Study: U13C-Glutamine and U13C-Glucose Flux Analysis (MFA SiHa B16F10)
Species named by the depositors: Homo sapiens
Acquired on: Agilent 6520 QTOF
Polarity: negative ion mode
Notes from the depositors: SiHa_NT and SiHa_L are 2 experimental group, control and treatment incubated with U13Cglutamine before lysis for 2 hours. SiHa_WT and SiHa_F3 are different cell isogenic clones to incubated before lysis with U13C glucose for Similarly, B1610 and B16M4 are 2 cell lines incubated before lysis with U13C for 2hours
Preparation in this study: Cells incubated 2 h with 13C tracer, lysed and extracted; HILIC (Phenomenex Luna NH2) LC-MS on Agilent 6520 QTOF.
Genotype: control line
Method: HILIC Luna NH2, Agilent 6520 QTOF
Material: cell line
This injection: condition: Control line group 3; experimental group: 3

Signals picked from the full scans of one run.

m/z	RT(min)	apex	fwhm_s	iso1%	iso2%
259.022	16.27	4.3e3	18	-	-
404.043	16.28	5.9e3	13	-	-
292.892	16.30	4.5e3	17	-	-
252.913	16.32	1.1e4	10	-	-
265.042	16.32	9.7e3	26	-	-
174.942	16.32	8.7e3	7	-	-
118.942	16.32	8.1e3	18	-	-
96.964	16.33	5.8e3	11	-	-
274.893	16.33	4.4e3	19	16	-
134.917	16.35	6.4e3	18	-	-
216.912	16.35	4.0e3	14	-	-
290.869	16.37	4.1e3	18	-	-
288.950	16.38	5.3e3	13	23	-
401.006	16.40	6.7e3	11	19	14
263.006	16.40	4.8e3	35	-	-
329.049	16.40	4.3e3	5	-	-
322.045	16.42	1.2e4	18	-	-
478.983	16.42	4.0e3	9	-	-
323.029	16.43	4.4e4	16	13	6
424.033	16.45	4.4e3	16	-	-
354.044	16.45	4.1e3	13	18	-
328.048	16.47	1.6e4	18	26	-
292.890	16.47	5.3e3	46	21	-
330.053	16.47	5.3e3	14	-	-
194.935	16.48	4.6e3	8	-	-
165.020	16.50	4.6e3	16	-	-
346.056	16.52	6.0e4	19	13	3
351.072	16.53	9.4e3	20	-	-
121.030	16.53	4.8e3	16	-	-
368.037	16.58	5.8e3	20	-	-
384.011	16.58	4.6e3	19	-	-
232.923	16.73	1.5e4	36	-	-
220.888	16.77	4.4e3	30	-	-
633.125	16.83	9.8e3	23	30	26
671.082	16.87	4.3e3	22	-	-
649.100	16.90	1.0e4	24	29	-
611.144	16.93	5.0e4	24	30	-
195.907	16.93	4.8e3	10	-	-
305.068	16.95	1.3e4	24	25	-
307.079	16.95	8.9e3	26	-	-
232.915	16.98	1.2e4	17	-	-
613.145	16.98	1.0e4	24	33	-
435.119	16.98	6.8e3	36	24	-
308.077	16.98	5.5e3	23	-	-
263.005	17.02	7.2e3	19	-	-
234.913	17.05	2.5e4	16	-	-
312.889	17.05	1.4e4	13	16	30
252.923	17.05	1.3e4	15	11	-
352.857	17.05	6.7e3	26	-	-
330.893	17.05	6.6e3	9	17	-
236.904	17.05	4.5e3	10	-	-
216.928	17.07	9.3e3	19	-	-
96.970	17.07	4.7e3	20	-	-
198.918	17.07	4.3e3	22	-	-
372.852	17.08	4.3e3	12	20	-
174.947	17.10	5.0e4	25	-	-
294.881	17.10	6.2e3	19	-	-
176.936	17.12	7.0e3	17	-	-
78.960	17.13	6.0e3	27	-	-
247.057	17.17	4.5e3	10	-	-
350.855	17.23	9.7e3	36	25	-
177.896	17.27	4.6e3	21	-	-
194.906	17.28	1.7e5	21	-	-
272.881	17.28	5.0e4	23	22	15
176.896	17.28	2.6e4	21	-	-
195.906	17.32	2.9e4	22	-	-
196.906	17.32	1.6e4	21	9	-
192.905	17.32	1.2e4	322	9	-
116.929	17.33	3.6e4	21	-	-
159.892	17.35	4.8e3	22	-	-
117.929	17.37	4.6e3	19	-	-
367.067	17.37	4.3e3	20	-	-
310.990	17.38	4.8e3	18	28	19
362.050	17.40	6.7e3	20	-	-
204.913	17.55	4.0e3	83	-	-
138.940	17.65	4.6e3	254	-	-
220.887	17.85	6.5e3	159	-	-
295.985	17.88	7.7e3	20	-	-
196.036	17.95	9.3e3	19	-	-
193.027	17.97	2.7e4	18	-	-
191.020	17.98	3.1e4	19	20	-
194.030	18.00	1.3e4	18	-	-
195.033	18.00	1.3e4	21	-	-
188.903	18.37	6.6e3	181	-	-
236.863	18.48	5.5e3	170	-	-
440.132	18.50	1.0e4	23	-	-
402.011	18.52	1.2e4	22	-	-
114.927	18.52	5.5e3	263	-	-
313.995	18.53	4.4e3	31	-	-
440.950	18.70	6.7e3	22	-	-
402.995	18.72	2.3e4	21	15	6
408.011	18.72	7.5e3	23	30	-
427.025	18.82	1.1e4	21	-	-
448.002	18.83	8.2e3	21	-	-
463.978	18.85	2.1e4	21	15	-
431.038	18.85	1.3e4	21	17	6
426.022	18.87	7.7e4	21	-	-
346.055	18.87	6.5e3	22	-	-
503.998	18.87	4.4e3	19	-	-
248.870	19.00	6.1e3	192	-	-
212.911	19.10	4.3e3	348	-	-
210.914	19.12	1.4e4	361	-	-
132.937	19.12	1.2e4	275	-	-
270.879	19.15	9.9e3	109	-	-
270.930	19.20	4.0e3	64	-	-
382.965	19.47	9.8e3	22	-	-
345.009	19.52	2.1e4	23	-	-
442.017	19.63	8.7e3	19	16	-
447.032	19.70	4.0e3	21	-	-
519.933	20.08	5.7e3	25	-	-
402.011	20.10	5.0e3	27	-	-
481.977	20.13	1.3e4	22	-	-
402.995	20.27	9.5e3	28	-	-
307.079	20.27	5.0e3	182	-	-
482.961	20.28	2.3e4	26	-	-
520.917	20.28	9.5e3	25	-	-
487.978	20.32	7.4e3	27	-	-
408.011	20.35	4.2e3	31	-	-
306.076	20.40	3.4e4	189	-	-
506.990	20.40	9.4e3	30	39	-
263.006	20.40	8.5e3	382	-	-
410.563	20.40	4.6e3	21	-	-
548.959	20.42	5.1e3	31	-	-
544.945	20.43	4.1e3	30	-	-
448.002	20.43	4.0e3	30	-	-
426.021	20.45	2.2e4	30	14	5
527.966	20.45	1.2e4	31	-	-
511.004	20.45	1.1e4	31	19	9
195.907	20.48	4.3e3	192	-	-
505.988	20.50	6.7e4	29	-	-
543.943	20.50	2.7e4	30	-	-
581.899	20.50	5.4e3	33	-	-
565.928	20.52	7.0e3	33	21	19
346.055	20.53	6.3e3	31	19	-
176.896	20.70	4.6e3	168	-	-
286.912	20.77	4.0e3	133	-	-
393.961	21.10	9.9e3	20	-	-
196.906	21.32	4.6e3	234	-	-
442.016	21.35	4.0e3	25	-	-
521.983	21.38	7.9e3	23	16	8
214.913	21.88	4.4e3	154	-	-
312.897	22.85	4.1e3	66	17	-
194.906	22.97	1.3e4	91	-	-
413.862	22.97	4.3e3	27	-	-
380.905	23.08	4.8e3	297	-	-
517.851	23.38	6.9e3	283	-	-
441.872	23.43	4.8e3	281	-	-
518.849	23.45	1.5e4	285	-	-
258.921	23.52	2.0e4	351	-	-
440.872	23.52	1.3e4	290	-	-
257.925	23.52	5.3e3	322	-	-
500.839	23.55	8.0e3	284	-	-
577.819	23.60	6.1e3	281	-	-
259.921	23.62	4.1e3	312	-	-
439.875	23.63	6.5e3	276	-	-
413.862	23.67	4.2e3	38	-	-
415.874	23.83	5.3e3	298	-	-
580.814	23.92	4.5e3	275	-	-
413.857	23.93	4.1e3	18	-	-
519.849	24.17	5.9e3	275	-	-
194.936	24.23	6.8e3	15	-	-
413.858	24.23	4.3e3	24	-	-
318.888	24.65	6.9e3	299	-	-
520.847	24.65	4.7e3	269	-	-
578.816	24.71	1.3e4	278	-	-
579.816	24.90	6.1e3	280	-	-
638.783	25.15	5.2e3	269	-	-
194.922	25.33	7.0e3	29	-	-
413.854	25.33	4.3e3	20	-	-
337.898	25.35	2.4e4	311	-	-
194.935	25.50	6.9e3	9	-	-
194.905	25.50	6.9e3	12	-	-
416.873	25.53	4.5e3	298	-	-
270.881	25.56	4.3e3	91	19	-
475.842	25.63	1.7e4	296	-	-
194.924	25.68	6.6e3	16	-	-
413.854	25.76	4.2e3	16	-	-
194.927	25.95	7.1e3	15	-	-
457.832	26.05	6.2e3	287	-	-
474.842	26.06	4.7e4	297	-	-
194.936	26.11	6.2e3	7	-	-
473.845	26.15	1.1e4	298	-	-
456.832	26.16	1.7e4	295	-	-
476.840	26.26	1.3e4	297	-	-
533.812	26.28	4.9e3	293	-	-
194.924	26.31	6.6e3	10	-	-
534.809	26.33	1.9e4	296	-	-
552.818	26.33	6.8e3	281	-	-
194.905	26.40	7.0e3	8	-	-
458.830	26.40	4.8e3	293	-	-
396.865	26.41	6.4e4	309	-	-
455.835	26.41	4.7e3	287	-	-
536.807	26.50	6.9e3	288	-	-
338.896	26.56	1.7e4	312	-	-
656.792	26.58	5.2e3	269	-	-
397.865	26.61	2.0e4	307	-	-
535.808	26.63	8.3e3	290	-	-
335.902	26.65	2.3e4	310	-	-
414.874	26.66	1.7e4	305	-	-
398.863	26.66	1.5e4	308	-	-
